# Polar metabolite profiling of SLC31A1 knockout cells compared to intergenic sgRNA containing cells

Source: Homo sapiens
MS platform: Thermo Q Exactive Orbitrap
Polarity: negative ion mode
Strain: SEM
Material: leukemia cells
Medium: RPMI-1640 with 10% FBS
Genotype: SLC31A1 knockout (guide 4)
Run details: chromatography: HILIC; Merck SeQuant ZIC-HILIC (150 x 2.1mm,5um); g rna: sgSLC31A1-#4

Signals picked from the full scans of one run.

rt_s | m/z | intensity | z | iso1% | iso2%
352 | 71.014 | 4.6e5 | - | - | -
353 | 237.124 | 5.2e5 | - | - | -
354 | 140.982 | 1.6e6 | - | - | -
354 | 625.951 | 1.5e6 | - | - | -
354 | 270.062 | 1.0e6 | - | - | -
354 | 258.000 | 8.1e5 | - | - | -
354 | 394.885 | 5.6e5 | - | - | -
354 | 113.024 | 3.1e5 | - | - | -
354 | 91.022 | 3.0e5 | - | - | -
354 | 164.018 | 2.3e5 | - | - | -
354 | 95.980 | 2.3e5 | - | - | -
355 | 395.176 | 2.2e6 | 1 | 18 | -
355 | 87.997 | 1.2e6 | - | - | -
355 | 395.022 | 5.9e5 | - | - | -
355 | 138.988 | 5.4e5 | - | - | -
355 | 410.960 | 4.9e5 | - | - | -
355 | 233.977 | 4.0e5 | - | - | -
355 | 96.977 | 3.2e5 | - | - | -
355 | 154.051 | 2.8e5 | - | - | -
356 | 394.930 | 2.1e6 | - | - | -
356 | 307.084 | 6.5e5 | - | - | -
356 | 169.988 | 4.5e5 | - | - | -
356 | 277.018 | 2.6e5 | - | - | -
356 | 99.009 | 1.9e5 | - | - | -
357 | 247.063 | 1.7e6 | - | - | -
357 | 153.992 | 8.4e5 | - | - | -
357 | 139.994 | 3.3e5 | - | - | -
358 | 394.750 | 1.4e6 | - | - | -
358 | 106.996 | 1.1e6 | - | - | -
358 | 76.970 | 7.0e5 | - | - | -
358 | 117.019 | 6.6e5 | - | - | -
358 | 173.046 | 6.2e5 | - | - | -
358 | 73.029 | 5.5e5 | - | - | -
358 | 151.994 | 5.0e5 | - | - | -
358 | 553.002 | 4.8e5 | - | - | -
358 | 274.000 | 4.2e5 | - | - | -
358 | 88.107 | 3.9e5 | - | - | -
360 | 101.024 | 1.2e6 | - | - | -
360 | 303.053 | 7.6e5 | - | - | -
360 | 246.067 | 5.4e5 | - | - | -
360 | 163.113 | 2.2e5 | - | - | -
360 | 85.029 | 1.8e5 | - | - | -
361 | 125.024 | 6.4e5 | - | - | -
361 | 257.873 | 4.7e5 | - | - | -
361 | 84.332 | 3.3e5 | - | - | -
361 | 177.979 | 2.8e5 | - | - | -
362 | 378.970 | 2.0e6 | - | - | -
362 | 626.955 | 5.8e5 | - | - | -
362 | 155.035 | 4.7e5 | - | - | -
362 | 396.934 | 4.7e5 | - | - | -
363 | 395.167 | 1.1e6 | - | - | -
363 | 229.083 | 5.6e5 | - | - | -
363 | 171.139 | 2.5e5 | - | - | -
363 | 149.045 | 2.2e5 | - | - | -
364 | 106.996 | 9.6e5 | - | - | -
364 | 776.961 | 4.8e5 | - | - | -
364 | 138.989 | 3.2e5 | - | - | -
364 | 88.988 | 2.0e5 | - | - | -
365 | 812.923 | 2.2e6 | - | - | -
365 | 182.995 | 3.8e5 | - | - | -
365 | 239.020 | 2.4e5 | - | - | -
366 | 87.997 | 9.0e5 | - | - | -
366 | 108.003 | 3.9e5 | - | - | -
366 | 169.996 | 3.1e5 | - | - | -
366 | 89.026 | 2.0e5 | - | - | -
368 | 379.978 | 1.9e6 | - | - | -
368 | 394.763 | 1.2e6 | - | - | -
368 | 154.963 | 1.0e6 | - | - | -
368 | 135.971 | 3.3e5 | - | - | -
369 | 176.056 | 2.4e5 | - | - | -
370 | 395.989 | 4.7e5 | - | - | -
370 | 701.028 | 2.1e5 | - | - | -
370 | 246.023 | 1.8e5 | - | - | -
371 | 197.990 | 4.5e5 | - | - | -
371 | 395.022 | 3.9e5 | - | - | -
371 | 220.179 | 3.4e5 | - | - | -
371 | 726.997 | 2.0e5 | - | - | -
371 | 183.988 | 1.7e5 | - | - | -
372 | 201.981 | 3.0e5 | - | - | -
372 | 179.995 | 2.8e5 | - | - | -
372 | 95.980 | 2.5e5 | - | - | -
372 | 277.018 | 1.8e5 | - | - | -
373 | 106.996 | 6.9e5 | - | - | -
373 | 394.748 | 5.7e5 | - | - | -
373 | 288.917 | 5.6e5 | - | - | -
373 | 173.028 | 2.4e5 | - | - | -
373 | 149.997 | 1.8e5 | - | - | -
374 | 110.991 | 2.2e6 | - | - | -
374 | 151.981 | 9.0e5 | - | - | -
374 | 774.947 | 3.2e5 | 1 | 63 | -
374 | 322.067 | 2.6e5 | - | - | -
376 | 394.755 | 1.1e6 | - | - | -
376 | 161.009 | 3.1e5 | - | - | -
376 | 165.041 | 2.1e5 | - | - | -
376 | 335.079 | 2.1e5 | - | - | -
376 | 172.022 | 1.8e5 | - | - | -
377 | 100.040 | 7.7e5 | - | - | -
377 | 815.925 | 2.4e5 | - | - | -
377 | 292.964 | 2.3e5 | - | - | -
377 | 261.010 | 1.9e5 | - | - | -
378 | 690.031 | 2.5e5 | - | - | -
379 | 154.014 | 2.1e6 | - | - | -
379 | 321.064 | 2.0e6 | - | - | -
379 | 163.025 | 1.0e6 | - | - | -
379 | 154.996 | 4.5e5 | - | - | -
379 | 395.045 | 3.2e5 | - | - | -
379 | 115.076 | 2.1e5 | - | - | -
379 | 270.062 | 1.9e5 | - | - | -
379 | 139.994 | 1.6e5 | - | - | -
380 | 203.083 | 3.9e5 | - | - | -
380 | 222.982 | 2.7e5 | - | - | -
380 | 381.974 | 1.9e5 | - | - | -
380 | 169.098 | 1.8e5 | - | - | -
381 | 689.028 | 5.9e5 | - | - | -
381 | 197.995 | 3.8e5 | - | - | -
381 | 395.030 | 2.6e5 | - | - | -
381 | 109.029 | 2.1e5 | - | - | -
383 | 148.994 | 1.3e6 | - | - | -
383 | 148.044 | 2.2e5 | - | - | -
383 | 166.015 | 2.0e5 | - | - | -
383 | 123.056 | 1.7e5 | - | - | -
384 | 201.088 | 1.6e6 | - | - | -
384 | 154.058 | 7.6e5 | - | - | -
384 | 320.068 | 4.6e5 | - | - | -
384 | 372.958 | 2.4e5 | - | - | -
384 | 395.188 | 1.9e5 | - | - | -
385 | 214.120 | 2.2e5 | - | - | -
386 | 82.030 | 5.9e5 | - | - | -
386 | 141.019 | 4.5e5 | - | - | -
386 | 834.904 | 3.5e5 | - | - | -
386 | 537.009 | 3.4e5 | - | - | -
386 | 828.897 | 2.6e5 | - | - | -
387 | 159.030 | 1.4e6 | - | - | -
387 | 238.036 | 2.6e5 | - | - | -
388 | 394.923 | 4.6e5 | - | - | -
389 | 148.994 | 1.4e6 | - | - | -
389 | 395.015 | 3.3e5 | - | - | -
389 | 111.020 | 3.2e5 | - | - | -
389 | 197.977 | 3.1e5 | - | - | -
389 | 221.030 | 2.0e5 | - | - | -
392 | 392.100 | 1.7e5 | - | - | -
393 | 154.051 | 2.3e5 | - | - | -
394 | 111.009 | 1.9e6 | - | - | -
394 | 139.051 | 1.4e6 | - | - | -
394 | 128.035 | 1.3e6 | - | - | -
394 | 155.010 | 1.2e6 | 1 | 9 | -
394 | 106.996 | 6.4e5 | - | - | -
395 | 99.008 | 1.9e5 | - | - | -
396 | 460.900 | 6.7e5 | - | - | -
396 | 280.104 | 3.8e5 | - | - | -
396 | 251.077 | 2.6e5 | - | - | -
396 | 453.088 | 2.0e5 | - | - | -
396 | 685.033 | 2.0e5 | - | - | -
396 | 142.051 | 1.9e5 | - | - | -
397 | 157.062 | 1.3e6 | - | - | -
397 | 169.008 | 3.9e5 | - | - | -
397 | 569.985 | 2.0e5 | - | - | -
399 | 288.044 | 5.2e5 | - | - | -
400 | 293.058 | 2.9e5 | - | - | -
400 | 459.905 | 2.7e5 | - | - | -
400 | 197.977 | 2.7e5 | - | - | -
402 | 394.751 | 3.9e5 | - | - | -
402 | 397.025 | 3.2e5 | - | - | -
402 | 108.003 | 2.4e5 | - | - | -
403 | 143.108 | 3.5e5 | - | - | -
403 | 463.072 | 3.3e5 | - | - | -
403 | 215.067 | 2.9e5 | - | - | -
403 | 306.967 | 2.1e5 | - | - | -
407 | 568.982 | 6.3e5 | - | - | -
407 | 173.001 | 2.7e5 | - | - | -
409 | 475.002 | 3.1e5 | - | - | -
410 | 344.976 | 3.1e5 | - | - | -
410 | 359.023 | 2.2e5 | - | - | -
410 | 349.040 | 1.7e5 | - | - | -
411 | 351.074 | 8.2e5 | - | - | -
411 | 206.067 | 7.6e5 | - | - | -
411 | 378.086 | 2.3e5 | - | - | -
411 | 350.079 | 2.2e5 | - | - | -
411 | 288.053 | 2.0e5 | - | - | -
411 | 392.101 | 1.6e5 | - | - | -
412 | 327.057 | 1.5e6 | - | - | -
412 | 446.991 | 7.1e5 | - | - | -
412 | 345.027 | 4.8e5 | - | - | -
412 | 266.998 | 3.6e5 | - | - | -
412 | 307.048 | 3.4e5 | - | - | -
412 | 515.034 | 3.2e5 | - | - | -
412 | 270.101 | 2.3e5 | - | - | -
412 | 201.026 | 2.1e5 | - | - | -
412 | 283.264 | 1.9e5 | - | - | -
414 | 334.047 | 1.7e6 | - | - | -
414 | 760.968 | 6.8e5 | 1 | 30 | -
414 | 782.950 | 6.1e5 | 1 | 24 | -
414 | 242.067 | 4.6e5 | - | - | -
414 | 403.088 | 4.4e5 | - | - | -
414 | 659.015 | 4.3e5 | - | - | -
414 | 227.067 | 3.5e5 | - | - | -
414 | 274.057 | 2.7e5 | - | - | -
414 | 108.003 | 2.6e5 | - | - | -
414 | 184.062 | 2.5e5 | - | - | -
414 | 388.088 | 2.1e5 | - | - | -
